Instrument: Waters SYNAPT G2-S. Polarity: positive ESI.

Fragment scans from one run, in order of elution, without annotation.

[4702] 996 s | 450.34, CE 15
strong (>30%): 450.34
medium (5-30%): 67.95 83.38 98.77 98.84 102.52 152.07 177.14 180.10 192.67 198.63 203.00 210.37 232.99 242.15 249.16 253.12 261.15 272.02 306.41 312.67 335.35 342.68 404.27 406.28 407.27 430.52 431.28

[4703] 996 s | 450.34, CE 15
strong (>30%): 450.35
medium (5-30%): 129.10 211.78 216.10 226.51 246.11 250.16 282.65 294.22 360.23 363.24 363.43 373.30 384.22 397.23 404.27 405.29 406.29
weak (<5%): 63.14 101.46 108.72 164.12 193.13 249.16 260.58 267.14 269.16 410.17

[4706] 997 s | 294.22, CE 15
strong (>30%): 125.07 249.16 294.22
medium (5-30%): 51.17 53.45 53.78 55.02 59.13 61.77 72.34 73.38 77.17 77.94 86.75 95.59 122.66 137.07 182.13 182.97 183.25 210.49 214.30 221.16 234.33 250.17 279.09 281.05 291.35

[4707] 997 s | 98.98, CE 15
strong (>30%): 51.90 63.87

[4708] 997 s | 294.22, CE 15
strong (>30%): 125.07 137.07 249.16 250.16 294.22
medium (5-30%): 60.85 80.01 86.10 96.08 112.93 118.07 126.07 136.11 149.12 165.44 192.08 198.52 201.13 221.16 221.17 224.72 234.64 249.15 251.64 252.13 266.60 274.64 294.03

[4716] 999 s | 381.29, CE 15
strong (>30%): 381.29
medium (5-30%): 111.23 112.08 126.09 136.07 149.06 150.09 178.09 179.09 180.10 184.80 206.12 222.12 225.16 234.11 263.18 291.17 292.17 330.49 336.00 336.23 337.23 361.60
weak (<5%): 100.63 123.08 154.85 284.64 338.24

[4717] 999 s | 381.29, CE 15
strong (>30%): 336.23 381.29
medium (5-30%): 98.06 178.09 178.13 180.10 234.11 235.14 263.14 291.17
weak (<5%): 86.10 91.06 107.07 119.08 126.09 150.10 160.08 194.62 206.12 221.08 232.15 236.13 279.17 279.18 310.30 337.23 344.66 359.26

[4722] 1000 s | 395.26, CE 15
strong (>30%): 57.38 57.49 71.41 102.38 112.07 125.70 134.70 142.68 152.01 153.58 165.26 174.72 185.31 205.17 239.66 261.66 269.83 291.49 294.17 299.15 311.43 314.45 338.85 350.21 355.82 372.74 373.23 376.18

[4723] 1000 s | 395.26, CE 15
strong (>30%): 259.16 344.21 372.73 395.26
medium (5-30%): 121.78 152.40 155.07 163.08 164.60 189.38 204.42 214.96 221.10 229.17 238.15 241.76 251.97 257.74 258.66 270.89 300.08 321.67 330.12 336.24 350.21 364.02 373.23 374.23

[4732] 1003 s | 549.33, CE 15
strong (>30%): 89.70 361.26 549.33
medium (5-30%): 54.33 59.28 61.55 65.88 104.38 113.06 137.10 159.03 165.09 172.14 197.12 249.17 368.46 378.95 387.21 402.73 421.98 433.28 458.78 465.70 470.21 475.84 483.47 504.28 531.32

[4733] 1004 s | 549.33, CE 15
strong (>30%): 549.33
medium (5-30%): 109.10 123.04 137.10 165.09 168.11 179.11 191.00 197.12 276.16 294.17 303.09 318.96 321.96 347.14 387.21 388.21 406.00 428.82 436.01 441.22 466.05 483.67 504.27 531.32 543.37 546.30 549.41

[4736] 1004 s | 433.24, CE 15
strong (>30%): 165.09 222.15 388.18 433.24
medium (5-30%): 50.13 58.91 68.47 86.10 107.28 127.82 137.07 137.21 137.28 139.88 180.98 249.16 280.34 289.20 300.78 307.43 346.44 387.19 387.21 389.18 390.18 390.19 423.21 433.26

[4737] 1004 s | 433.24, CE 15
strong (>30%): 103.12 222.15 249.16 382.16 387.19 388.18 433.24 433.26
medium (5-30%): 86.10 95.27 104.13 123.05 150.06 165.09 216.05 232.25 281.00 284.12 306.03 382.21 388.19 388.20 389.18 390.18 395.44 405.44 411.72 425.03

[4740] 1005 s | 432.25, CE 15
strong (>30%): 71.69 86.10 137.07 137.94 155.34 171.08 171.67 222.15 387.19 388.18 388.19 432.25
medium (5-30%): 93.92 95.05 142.00 151.05 164.11 173.05 193.15 203.79 222.23 238.75 249.16 261.83 267.17 313.01 388.21 432.26

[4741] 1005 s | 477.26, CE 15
strong (>30%): 432.20 477.27
medium (5-30%): 83.02 110.06 112.08 121.09 135.12 169.14 192.14 206.12 207.03 220.13 276.09 276.14 276.16 294.17 295.05 316.40 352.63 380.99 386.20 414.19 414.20 426.95 433.21 455.26 461.81 462.35

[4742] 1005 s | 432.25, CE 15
strong (>30%): 388.18 432.25
medium (5-30%): 80.01 103.12 109.04 124.08 129.10 137.07 165.09 180.11 182.13 215.07 221.17 222.15 222.15 225.07 249.16 251.64 267.17 270.17 302.65 341.32 349.02 368.15 387.19 388.19 389.18 389.19

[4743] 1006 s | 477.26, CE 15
strong (>30%): 432.21 477.26
medium (5-30%): 111.07 165.12 191.11 219.11 246.79 269.14 276.16 294.17 294.17 294.20 337.25 346.22 362.87 373.15 389.06 414.20 429.53 433.21 436.72 450.79 452.44
weak (<5%): 182.13 282.91 294.69 380.61 446.70

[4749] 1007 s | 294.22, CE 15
strong (>30%): 58.42 67.04 67.17 125.07 155.35 193.13 249.16 277.04 294.22 294.22
medium (5-30%): 56.49 59.64 76.05 95.30 114.54 125.07 131.91 164.28 178.13 183.34 196.92 217.65 221.16 222.17 281.05 282.33 282.81 286.29

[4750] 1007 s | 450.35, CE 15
strong (>30%): 450.34
medium (5-30%): 112.08 114.47 119.51 129.10 145.08 148.11 150.39 156.56 156.91 206.40 217.93 233.13 237.66 249.16 257.13 278.19 294.22 303.17 335.34 347.23 356.45 360.23 366.47 405.29 410.60 428.26 450.41

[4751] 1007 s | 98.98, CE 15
strong (>30%): 68.08 73.18 87.75

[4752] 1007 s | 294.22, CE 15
strong (>30%): 125.07 249.16 250.17 294.21 294.22
medium (5-30%): 86.17 91.05 102.57 103.10 108.08 110.13 136.33 137.07 148.11 158.10 166.09 192.58 196.92 214.96 221.16 222.19 229.30 249.10 249.16 251.13 257.31 268.03 273.66

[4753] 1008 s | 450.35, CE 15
strong (>30%): 294.22 450.35
medium (5-30%): 123.07 129.10 138.06 150.06 168.12 177.12 180.10 181.11 205.14 222.15 266.22 271.28 290.88 303.18 336.75 348.23 358.78 360.23 377.43 399.76 405.29 407.80 428.77 428.78 450.24 450.36

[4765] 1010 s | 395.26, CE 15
strong (>30%): 62.89 216.14 351.21 372.73 395.26
medium (5-30%): 57.26 58.17 64.05 66.64 88.37 101.06 110.96 112.08 121.99 137.27 152.47 171.15 183.02 189.44 194.12 258.66 270.99 322.18 346.66 351.70 361.31 372.98 373.73

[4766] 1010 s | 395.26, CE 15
strong (>30%): 130.69 299.15 321.68 372.73 395.26
medium (5-30%): 83.33 84.05 88.14 98.38 110.06 112.08 177.14 199.10 206.12 208.30 221.91 229.17 236.10 256.68 268.98 275.25 281.19 290.19 299.65 322.27 344.20 375.70 395.25

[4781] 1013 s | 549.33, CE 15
strong (>30%): 165.09 505.28 531.32 549.33
medium (5-30%): 83.31 85.21 88.25 103.13 109.10 117.69 121.10 123.05 126.81 137.10 160.20 197.12 235.88 304.08 310.27 345.13 435.89 458.27 488.30 519.35 520.53 531.30 532.33 538.24

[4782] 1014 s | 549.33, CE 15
strong (>30%): 549.33
medium (5-30%): 61.80 86.10 109.10 137.09 161.05 165.09 168.11 191.00 259.10 275.10 290.83 294.17 303.13 304.82 345.07 345.13 347.52 361.26 363.14 458.27 461.29 484.30 504.28 531.32 532.33 541.63 543.17

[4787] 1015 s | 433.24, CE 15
strong (>30%): 155.87 408.94 433.23
medium (5-30%): 56.86 62.51 63.49 68.17 79.43 90.17 94.60 97.10 98.84 141.66 152.00 165.09 173.40 208.17 222.14 222.15 241.64 246.86 268.15 360.22 388.18 389.17 389.19 414.23 433.25

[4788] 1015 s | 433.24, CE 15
strong (>30%): 222.15 387.20 388.18 433.24 433.26
medium (5-30%): 78.29 78.98 90.52 103.13 123.04 137.07 164.11 165.04 165.09 196.13 221.16 249.16 267.17 284.27 297.02 333.00 372.56 377.04 388.21 389.18 389.20 410.26 414.26

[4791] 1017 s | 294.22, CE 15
strong (>30%): 125.07 249.16 294.22
medium (5-30%): 59.19 60.31 77.13 77.52 78.98 84.76 99.97 112.57 117.13 121.90 126.09 137.07 138.07 139.11 165.39 198.54 220.18 221.16 222.68 244.51 246.67 250.17 257.28 274.31 278.04

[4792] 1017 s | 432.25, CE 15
strong (>30%): 387.20 388.18 432.25
medium (5-30%): 71.61 86.10 89.12 109.04 110.11 125.07 194.12 216.13 224.16 249.16 250.17 271.54 278.51 282.16 305.04 307.67 336.50 356.03 362.16 383.21 388.20 389.19 389.20 390.20 400.73

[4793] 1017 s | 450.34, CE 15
strong (>30%): 450.34
medium (5-30%): 112.04 112.08 121.57 129.10 176.11 213.16 233.13 249.16 275.17 277.19 294.22 298.15 303.17 304.18 306.21 307.17 333.05 334.52 335.34 335.35 345.22 357.21 388.18 405.29 406.20 411.63 428.29

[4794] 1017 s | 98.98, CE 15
strong (>30%): 71.54

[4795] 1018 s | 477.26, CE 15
strong (>30%): 294.17 432.20 477.27
medium (5-30%): 80.22 99.07 112.08 115.06 138.09 145.10 163.11 180.10 190.12 264.21 266.18 267.18 268.15 269.15 308.89 393.78 415.20 428.27 433.21 436.28 450.79 455.93 456.99 477.26 477.29

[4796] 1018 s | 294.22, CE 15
strong (>30%): 125.07 137.07 249.16 294.22
medium (5-30%): 85.10 97.10 122.06 134.10 138.08 150.13 162.97 165.10 165.17 169.50 180.62 189.15 221.17 233.13 248.99 250.15 250.16 278.23 281.05
weak (<5%): 82.07 136.11 147.09 179.15 279.04

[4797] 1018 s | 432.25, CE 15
strong (>30%): 222.15 387.19 388.18 432.25
medium (5-30%): 109.04 109.10 112.06 112.08 125.07 129.10 136.11 137.07 146.10 163.80 164.11 166.09 193.13 222.48 223.16 249.16 316.63 328.13 349.03 388.20 389.18 409.70 426.93 432.44

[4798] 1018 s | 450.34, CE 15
strong (>30%): 112.08 129.10 249.16 405.29 450.34 450.35
medium (5-30%): 93.07 110.06 114.66 150.39 163.09 166.08 206.13 240.16 250.15 263.12 264.64 274.66 278.20 288.20 294.22 335.34 335.35 355.20 360.23 394.92 422.78 450.33

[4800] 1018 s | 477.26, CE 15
strong (>30%): 432.21 477.26 477.27
medium (5-30%): 138.10 162.13 163.11 168.04 191.11 191.11 229.11 251.14 255.72 274.92 276.16 290.41 294.17 295.18 295.63 344.99 386.20 400.76 414.20 426.80 429.94 433.21 477.25 477.28 477.33

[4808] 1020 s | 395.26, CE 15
strong (>30%): 50.36 76.55 81.17 122.28 161.88 203.18 221.92 238.32 278.50 299.65 321.68 322.18 327.67 341.69 350.20 386.47 395.26
medium (5-30%): 53.88 100.34 168.64 186.80 246.87 282.71 328.20 339.95 345.26 366.20 382.81

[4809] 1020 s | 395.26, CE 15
strong (>30%): 96.07 112.08 169.10 173.09 252.65 267.66 281.68 315.97 320.69 322.17 341.01 350.20 364.22 372.73 395.26 395.27
medium (5-30%): 150.06 177.07 224.20 259.66 265.08 270.96 271.47 272.69 339.24 352.74 355.21 365.72

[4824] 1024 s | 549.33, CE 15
strong (>30%): 531.32 549.33
medium (5-30%): 84.30 109.10 123.04 137.10 165.09 197.12 212.49 251.10 252.79 257.23 300.84 303.09 361.26 438.64 448.74 495.18 504.27 504.29 506.92 518.13 522.02 529.86 531.33 532.32 538.92 549.30

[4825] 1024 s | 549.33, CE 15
strong (>30%): 549.33
medium (5-30%): 54.28 55.84 86.10 109.10 113.02 165.09 168.11 197.12 203.04 227.08 303.09 345.14 361.27 387.21 442.77 504.27 505.25 505.28 505.31 531.31 531.33 537.66
weak (<5%): 138.10 237.65 267.10 433.28 442.99

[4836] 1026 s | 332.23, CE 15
strong (>30%): 60.69 64.29 71.87 75.39 85.61 88.16 97.42 109.22 133.26 139.10 154.48 167.20 192.59 205.13 236.62 245.52 267.57 309.69
medium (5-30%): 78.00 79.61 83.17 135.86 155.80 183.84 236.11 274.87 297.14 310.88

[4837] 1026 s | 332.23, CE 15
strong (>30%): 68.05 93.06 94.06 109.18 147.01 151.24 165.55 178.14 180.10 194.22 204.63 228.11 250.38 251.40 252.98 253.99 279.14 287.02 290.22 291.17 294.14 297.18 305.67 318.21
medium (5-30%): 86.76 101.50 209.86 263.12

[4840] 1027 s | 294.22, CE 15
strong (>30%): 249.16 294.22
medium (5-30%): 53.26 60.37 60.92 63.71 72.19 74.71 76.57 88.59 88.60 91.00 112.08 118.32 121.94 125.07 137.07 137.07 141.76 150.62 154.65 171.65 201.80 218.25 221.17 230.79 250.17 279.12

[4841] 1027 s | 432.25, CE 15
strong (>30%): 387.20 388.18 432.25
medium (5-30%): 84.04 86.36 109.04 137.07 153.00 163.11 164.10 182.13 221.13 222.15 249.16 280.99 312.18 338.58 349.19 365.67 387.19 387.72 388.20 388.21 392.20 410.76 413.29 414.13 432.27

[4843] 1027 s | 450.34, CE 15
strong (>30%): 450.34
medium (5-30%): 112.08 126.09 129.10 137.11 145.60 149.06 166.00 182.12 210.65 222.15 223.13 236.18 249.16 250.16 257.17 294.21 295.22 297.16 304.17 335.34 360.23 406.19 407.26 412.61 421.75 421.79 429.80

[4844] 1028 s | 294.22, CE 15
strong (>30%): 125.07 180.26 221.16 249.16
medium (5-30%): 95.05 98.98 110.06 137.07 137.07 154.06 160.92 167.12 172.95 179.07 193.13 203.65 207.04 249.44 251.97 265.01 271.92 277.04 277.05 278.04 279.03 281.05 294.21 294.22

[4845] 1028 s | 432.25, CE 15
strong (>30%): 165.09 432.25
medium (5-30%): 97.10 103.12 112.08 125.07 136.11 137.07 137.10 164.11 206.12 222.15 223.15 249.16 249.17 250.17 254.93 344.36 351.20 376.70 387.19 387.20 387.47 388.17 388.20 389.19 389.20 405.23

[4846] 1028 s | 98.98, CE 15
strong (>30%): 53.08 79.86 94.24

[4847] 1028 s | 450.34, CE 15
strong (>30%): 294.22 336.35 404.81 413.18 450.35
medium (5-30%): 129.10 135.59 152.11 157.13 222.12 240.87 249.16 275.18 294.21 308.20 322.25 335.35 354.70 360.22 388.18 394.32 397.25 405.29 406.28 423.79 428.80 431.28 433.25

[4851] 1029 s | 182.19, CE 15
strong (>30%): 52.57 53.32 55.44 57.02 57.38 59.62 60.75 62.79 63.87 70.57 71.86 71.88 75.95 80.81 83.07 97.45 101.22 113.60 126.93 131.30 146.22 162.07 167.92 172.94 173.84 176.16 179.07 182.19
